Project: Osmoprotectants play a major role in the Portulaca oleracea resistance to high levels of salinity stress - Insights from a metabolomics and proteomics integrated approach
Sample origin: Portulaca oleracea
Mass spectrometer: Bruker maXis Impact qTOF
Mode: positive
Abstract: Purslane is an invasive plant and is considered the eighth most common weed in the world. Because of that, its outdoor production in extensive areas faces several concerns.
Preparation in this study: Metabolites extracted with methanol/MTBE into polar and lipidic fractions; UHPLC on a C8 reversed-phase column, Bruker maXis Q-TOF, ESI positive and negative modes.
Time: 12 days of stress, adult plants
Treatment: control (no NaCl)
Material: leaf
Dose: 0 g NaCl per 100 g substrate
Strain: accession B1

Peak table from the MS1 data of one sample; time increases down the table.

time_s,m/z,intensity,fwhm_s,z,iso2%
710,1010.854,1.4e3,18,1,-
710,475.449,1.3e3,17,-,-
710,1031.782,1.1e3,11,-,-
710,739.870,9.3e2,4,-,-
710,654.654,8.8e2,5,-,-
710,1016.814,8.4e2,11,-,-
710,491.424,8.7e2,6,-,-
710,359.317,8.1e2,8,-,-
711,393.446,1.2e3,15,-,-
711,955.185,1.1e3,33,-,-
711,438.380,9.6e2,11,-,-
711,675.584,9.5e2,12,-,-
711,659.608,9.0e2,7,-,-
711,371.230,8.3e2,6,-,-
711,300.898,8.2e2,2,-,-
711,1041.746,7.9e2,14,2,-
711,453.467,1.5e3,10,-,-
711,777.897,8.3e2,6,-,-
712,751.536,1.0e3,25,-,-
712,897.143,9.4e2,22,-,-
712,780.557,9.7e2,49,-,-
712,495.833,9.2e2,5,-,-
712,816.592,7.8e2,6,-,-
713,855.622,1.3e3,25,-,-
713,339.346,1.1e3,7,-,-
713,489.807,1.5e3,4,-,-
713,722.515,9.4e2,4,-,-
713,299.161,8.6e2,6,-,-
714,397.271,1.0e3,9,-,-
714,549.407,9.5e2,19,-,-
714,810.079,8.2e2,14,-,-
715,1032.789,8.1e2,6,-,-
716,664.465,8.4e2,9,-,-
716,781.059,8.8e2,5,-,-
716,642.806,8.1e2,3,-,-
717,681.494,9.4e2,6,-,-
717,430.914,1.0e3,11,-,-
718,623.032,8.9e2,58,-,-
718,836.609,1.0e3,6,-,-
718,505.855,8.9e2,9,-,-
719,325.201,1.2e3,82,-,-
720,315.156,1.2e3,11,-,-
720,345.134,1.2e3,22,-,-
720,925.663,8.3e2,22,-,-
721,471.796,1.6e3,16,-,-
721,839.102,1.0e3,20,-,-
721,758.224,8.9e2,6,-,-
721,495.834,7.9e2,9,-,-
721,896.643,9.9e2,11,-,-
721,894.316,9.2e2,4,-,-
721,526.431,9.1e2,6,-,-
722,344.228,9.8e2,7,-,-
722,983.704,9.1e2,31,-,-
722,300.930,8.5e2,3,-,-
722,838.599,1.2e3,13,-,-
722,310.202,8.9e2,7,-,-
723,720.192,1.1e3,13,-,-
723,360.324,8.8e2,3,-,-
723,1071.272,8.1e2,2,-,-
723,868.122,1.0e3,40,-,-
723,681.162,8.8e2,10,-,-
724,722.515,9.4e2,9,-,-
724,797.916,8.9e2,4,-,-
724,397.272,8.8e2,19,-,-
724,431.243,7.8e2,9,-,-
724,424.896,1.1e3,10,-,-
724,486.305,1.0e3,4,-,-
725,308.194,9.3e2,5,-,-
725,489.807,1.7e3,8,-,-
725,778.233,1.0e3,55,-,-
726,1013.226,9.5e2,16,-,-
726,299.259,8.1e2,5,-,-
726,874.969,1.0e3,43,-,-
726,468.391,8.5e2,5,-,-
726,816.927,8.4e2,3,-,-
727,558.248,8.4e2,3,-,-
727,810.080,8.4e2,10,-,-
727,406.329,7.9e2,5,-,-
727,369.350,1.0e3,5,-,-
727,473.829,7.8e2,4,-,-
728,587.359,1.4e3,2,-,-
728,875.305,1.0e3,13,-,-
728,872.016,9.4e2,5,-,-
728,778.569,7.9e2,14,-,-
729,509.849,1.5e3,24,-,-
729,684.202,8.0e2,7,-,-
729,771.605,1.1e3,20,-,-
729,954.685,8.6e2,4,-,-
729,681.496,8.1e2,3,-,-
730,872.260,1.1e3,2,-,-
730,871.903,1.0e3,3,-,-
730,872.452,1.0e3,3,-,-
731,911.535,1.1e3,12,-,-
731,777.898,9.0e2,25,-,-
731,749.624,1.7e3,15,-,-
731,325.201,1.3e3,9,-,-
731,872.322,1.2e3,4,-,-
731,549.407,1.0e3,30,-,-
732,816.928,1.1e3,28,-,-
732,797.914,1.0e3,10,-,-
732,1041.745,7.8e2,13,-,-
732,368.426,9.1e2,21,-,-
733,356.910,1.3e3,37,-,-
734,433.332,1.1e3,38,-,-
734,310.202,8.6e2,10,-,-
734,339.346,1.2e3,19,-,-
734,489.807,1.0e3,4,-,-
734,647.517,7.9e2,4,-,-
735,739.204,8.6e2,8,-,-
735,750.627,1.3e3,10,-,-
735,896.645,1.0e3,11,-,-
736,482.406,1.1e3,51,-,-
737,839.102,9.8e2,26,-,-
737,766.650,9.5e2,20,-,-
737,772.608,7.8e2,9,-,-
737,797.580,1.1e3,47,-,-
737,816.593,9.0e2,5,-,-
738,315.156,9.8e2,7,-,-
738,431.241,9.0e2,3,-,-
738,664.465,8.3e2,10,-,-
738,781.059,1.1e3,9,-,-
739,810.081,1.2e3,9,-,-
739,739.538,1.0e3,56,-,-
739,626.587,8.1e2,8,-,-
739,681.494,1.3e3,12,-,-
739,371.101,8.7e2,8,-,-
739,371.228,8.2e2,6,-,-
739,723.019,8.0e2,19,-,-
740,300.929,9.3e2,5,-,-
740,367.113,9.2e2,7,-,-
740,720.525,7.8e2,4,-,-
740,345.131,1.2e3,5,-,-
741,739.872,1.2e3,3,-,-
741,662.148,9.0e2,9,-,-
741,1100.289,8.3e2,7,-,-
741,1013.226,1.0e3,5,-,-
742,441.298,1.6e3,22,-,-
742,955.186,1.2e3,17,-,-
743,782.645,1.6e3,13,1,-
743,308.194,1.1e3,15,-,-
743,835.940,7.8e2,3,-,-
744,507.513,8.8e2,16,-,-
744,894.652,8.6e2,2,-,-
745,839.102,9.8e2,26,-,-
745,925.665,8.6e2,5,-,-
745,486.307,8.2e2,17,-,-
746,897.144,1.1e3,30,-,-
746,361.028,9.9e2,5,-,-
747,299.259,8.4e2,14,-,-
747,468.387,8.2e2,8,-,-
748,424.898,1.0e3,21,-,-
749,797.916,1.0e3,10,-,-
749,780.558,1.0e3,42,-,-
749,867.622,8.9e2,17,2,-
749,306.895,1.2e3,95,-,-
749,430.912,1.1e3,20,-,-
749,654.332,8.0e2,5,-,-
749,894.318,7.8e2,11,-,-
750,836.274,1.0e3,17,-,-
750,797.580,9.5e2,11,-,-
750,369.351,8.0e2,6,-,-
751,325.201,1.1e3,23,-,-
752,495.831,1.8e3,1,-,-
752,523.865,1.3e3,39,-,-
752,509.849,1.1e3,8,-,-
752,664.465,8.4e2,15,-,-
752,781.060,1.0e3,19,-,-
752,874.969,8.8e2,2,-,-
752,642.802,8.0e2,3,-,-
753,838.600,1.1e3,65,-,-
753,719.856,1.1e3,5,-,-
753,777.897,8.2e2,10,-,-
753,851.622,1.1e3,11,-,-
753,360.324,8.5e2,8,-,-
754,954.686,8.1e2,6,-,-
754,887.619,7.9e2,5,-,-
754,758.885,1.3e3,127,-,-
755,850.619,1.4e3,10,-,-
755,765.616,8.4e2,11,-,-
755,817.263,8.2e2,10,-,-
755,700.844,1.1e3,22,-,-
756,886.615,9.9e2,13,-,-
756,299.162,9.4e2,10,-,-
756,505.854,8.6e2,11,-,-
756,788.585,8.1e2,6,-,-
756,860.736,1.1e3,9,-,-
757,482.406,8.6e2,22,-,-
757,866.639,1.2e3,13,-,-
757,893.735,9.5e2,12,-,-
757,495.834,8.6e2,3,-,-
757,749.626,8.5e2,6,-,-
758,866.692,1.2e3,9,-,-
758,378.901,1.0e3,10,-,-
758,816.594,9.4e2,2,-,-
758,722.516,8.1e2,13,-,-
759,926.166,8.8e2,15,-,-
760,664.465,1.2e3,25,-,-
760,739.203,8.2e2,3,-,-
760,299.260,8.0e2,4,-,-
761,797.581,8.4e2,7,3,-
